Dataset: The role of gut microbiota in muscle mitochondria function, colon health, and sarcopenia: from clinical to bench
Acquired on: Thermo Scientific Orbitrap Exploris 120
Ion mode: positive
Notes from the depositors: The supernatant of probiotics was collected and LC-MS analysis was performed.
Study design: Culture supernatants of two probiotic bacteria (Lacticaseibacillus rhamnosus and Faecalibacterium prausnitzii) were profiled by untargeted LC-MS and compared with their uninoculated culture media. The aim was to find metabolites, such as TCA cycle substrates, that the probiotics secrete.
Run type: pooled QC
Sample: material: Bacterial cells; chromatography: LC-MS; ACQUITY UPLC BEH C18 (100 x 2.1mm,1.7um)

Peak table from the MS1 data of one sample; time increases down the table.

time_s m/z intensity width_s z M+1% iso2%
159 95.1 1.5e6 4 - - -
159 324.2 8.9e5 7 - - -
159 157.1 8.8e5 3 - - -
159 548.3 7.7e5 3 - - -
159 466.2 7.4e5 3 - - -
159 377.2 7.2e5 4 - - -
159 536.2 5.8e5 7 - - -
159 625.4 6.5e6 3 1 35 -
159 232.2 5.5e6 3 - - -
159 146.1 5.1e6 3 - - -
159 159.1 3.8e6 3 - - -
159 589.2 2.6e6 3 - - -
159 297.2 2.5e6 4 1 16 -
159 409.2 2.2e6 3 - - -
159 316.2 1.5e6 5 - - -
159 319.1 1.5e6 3 - - -
159 428.2 1.5e6 3 - - -
159 322.1 1.4e6 4 - - -
159 378.2 1.3e6 13 - - -
159 360.2 1.2e6 5 - - -
159 488.2 8.8e5 5 - - -
159 308.1 7.6e5 3 - - -
159 352.2 6.4e5 5 - - -
159 976.5 6.2e5 3 - - -
160 283.1 5.7e6 3 - - -
160 306.1 4.4e6 4 - - -
160 175.1 3.3e6 7 - - -
160 567.2 2.5e6 3 - - -
160 201.1 1.7e6 4 - - -
160 779.4 1.5e6 3 1 47 -
160 504.2 1.2e6 3 - - -
160 801.3 1.0e6 3 - - -
160 241.1 6.9e5 9 - - -
160 209.1 6.1e5 7 - - -
161 714.4 5.2e6 3 1 34 -
161 684.4 4.8e6 3 1 35 -
161 243.1 4.6e6 3 - - -
161 345.2 3.8e6 6 - - -
161 534.2 3.6e6 4 1 24 -
161 479.3 3.0e6 4 1 20 -
161 135.1 2.9e6 3 - - -
161 274.2 2.7e6 9 1 20 -
161 429.3 2.2e6 14 1 28 -
161 710.4 1.8e6 3 - - -
161 265.1 1.8e6 3 - - -
161 447.2 1.6e6 3 - - -
161 533.3 1.5e6 3 - - -
161 373.2 1.2e6 3 - - -
161 442.3 1.1e6 3 - - -
161 89.1 9.2e5 7 - - -
161 554.3 8.6e5 3 - - -
161 376.1 7.1e5 3 - - -
161 718.4 5.5e5 7 - - -
161 765.5 4.9e6 3 1 35 16
161 359.2 4.5e6 3 - - -
161 260.2 3.1e6 3 - - -
161 358.2 2.5e6 3 - - -
161 403.3 2.0e6 3 - - -
161 431.2 1.9e6 4 - - -
161 363.2 1.9e6 3 - - -
161 600.2 1.6e6 3 - - -
161 415.2 1.3e6 9 - - -
161 787.5 1.1e6 3 - - -
161 375.2 1.0e6 7 - - -
161 332.1 7.3e5 6 - - -
161 599.4 5.6e5 2 - - -
162 334.2 5.6e6 3 1 16 -
162 584.3 4.7e6 3 1 36 -
162 711.4 1.4e6 4 - - -
162 76.6 6.3e5 4 - - -
162 350.2 6.2e5 3 - - -
162 724.4 5.4e5 8 - - -
163 402.2 3.3e6 3 - - -
163 207.1 1.1e6 3 - - -
163 150.1 6.6e5 3 - - -
163 330.2 4.1e6 3 1 18 -
163 461.3 1.5e6 5 1 21 -
163 300.2 1.4e6 9 - - -
163 445.1 8.7e5 3 - - -
163 227.1 7.4e5 3 - - -
163 272.2 7.0e5 6 - - -
163 783.0 6.1e5 6 - - -
163 557.0 4.9e5 6 - - -
164 446.3 2.6e6 3 - - -
164 280.1 1.9e6 4 - - -
164 371.2 8.9e5 5 - - -
164 871.0 5.1e5 4 - - -
164 572.0 4.9e5 5 - - -
164 352.2 5.2e6 3 - - -
164 140.1 2.5e6 3 - - -
164 469.3 1.8e6 2 - - -
164 490.3 1.8e6 3 - - -
164 331.1 9.9e5 4 - - -
165 534.3 1.4e6 4 - - -
165 156.0 1.3e6 4 - - -
165 491.3 1.2e6 3 - - -
165 273.1 1.0e6 9 - - -
165 578.3 9.3e5 3 - - -
165 379.2 7.1e5 3 - - -
165 738.9 6.2e5 3 - - -
166 504.3 2.3e6 3 - - -
166 262.1 1.2e6 3 - - -
167 387.3 5.3e6 5 1 19 -
167 252.1 5.2e6 3 - - -
167 263.1 3.1e6 3 - - -
167 266.1 1.7e6 3 - - -
167 378.2 1.5e6 3 - - -
167 148.1 1.4e6 3 - - -
167 391.2 1.3e6 3 - - -
167 173.1 8.9e5 4 - - -
167 449.2 7.9e5 5 - - -
167 346.2 7.7e5 9 - - -
167 342.1 5.4e5 4 - - -
167 708.8 4.6e5 6 - - -
167 556.4 4.6e5 3 - - -
167 528.3 6.1e6 3 - - -
167 647.4 5.3e6 4 1 37 -
167 203.1 3.1e6 3 - - -
167 419.2 2.3e6 3 - - -
167 176.1 1.7e6 4 - - -
167 482.3 1.2e6 5 1 32 -
167 615.3 1.2e6 3 - - -
167 669.4 1.1e6 3 1 35 -
167 333.2 1.1e6 3 - - -
167 502.3 7.0e5 5 - - -
167 450.2 6.8e5 7 - - -
167 494.3 6.2e5 3 - - -
167 282.1 5.8e5 3 - - -
167 435.2 5.5e5 2 - - -
167 180.1 4.9e5 3 - - -
167 245.1 4.8e5 3 - - -
168 368.2 3.3e6 4 1 17 -
168 619.3 2.7e6 3 1 22 -
168 568.3 2.6e6 3 1 29 16
168 303.1 2.0e6 5 - - -
168 326.2 1.8e6 5 - - -
168 751.5 1.3e6 3 1 26 -
168 489.3 1.3e6 8 - - -
168 394.2 9.9e5 3 - - -
168 633.4 9.7e5 3 1 31 -
168 926.5 9.3e5 3 - - -
168 575.3 6.6e5 5 - - -
168 709.8 6.4e5 4 - - -
168 499.3 6.4e5 3 - - -
168 948.5 5.2e5 3 - - -
168 790.5 4.9e5 5 1 56 -
168 710.1 4.8e5 5 - - -
169 270.2 7.2e6 5 - - -
169 130.1 4.6e6 9 - - -
169 177.1 2.2e6 3 - - -
169 739.5 1.3e6 3 1 16 -
169 1059.6 1.3e6 3 1 62 -
169 70.1 1.3e6 9 - - -
169 746.5 1.2e6 4 1 49 -
169 226.1 8.1e5 3 - - -
169 724.4 8.0e5 3 - - -
169 164.1 7.6e5 3 - - -
169 724.8 7.2e5 5 - - -
169 725.1 5.0e5 3 - - -
169 589.3 4.3e6 3 1 30 -
169 659.4 1.9e6 3 1 34 -
169 283.1 1.8e6 3 - - -
169 754.1 1.6e6 4 - - -
169 739.1 8.8e5 3 - - -
169 739.8 5.8e5 4 - - -
170 711.4 4.8e6 3 1 36 6
170 783.5 2.2e6 3 - - -
170 547.3 2.1e6 5 - - -
170 797.8 2.0e6 3 - - -
170 798.2 2.0e6 3 - - -
170 194.2 2.0e6 5 - - -
170 768.5 1.9e6 3 - - -
170 783.1 1.8e6 3 1 37 -
170 798.5 1.6e6 3 - - -
170 768.8 1.5e6 3 - - -
170 212.1 1.4e6 3 - - -
170 588.3 1.4e6 4 - - -
170 783.8 1.3e6 3 - - -
170 769.1 1.3e6 3 - - -
170 812.8 1.3e6 3 - - -
170 753.8 1.2e6 5 1 38 -
170 461.3 1.2e6 5 - - -
170 754.5 1.0e6 5 1 31 -
170 738.4 7.5e5 7 - - -
170 444.2 7.4e5 3 - - -
170 728.4 6.9e5 4 1 43 -
170 752.8 6.9e5 8 - - -
170 796.8 6.8e5 7 - - -
170 723.1 6.7e5 3 - - -
170 782.1 6.2e5 6 - - -
170 767.5 6.0e5 5 - - -
170 1181.7 5.9e5 3 1 78 -
170 796.5 5.8e5 5 - - -
170 811.5 5.7e5 6 - - -
170 753.1 5.6e5 7 - - -
170 797.1 5.6e5 4 - - -
170 389.2 4.9e5 4 - - -
170 840.8 4.9e5 7 - - -
170 275.1 4.8e5 3 - - -
170 72.5 7.2e6 3 - - -
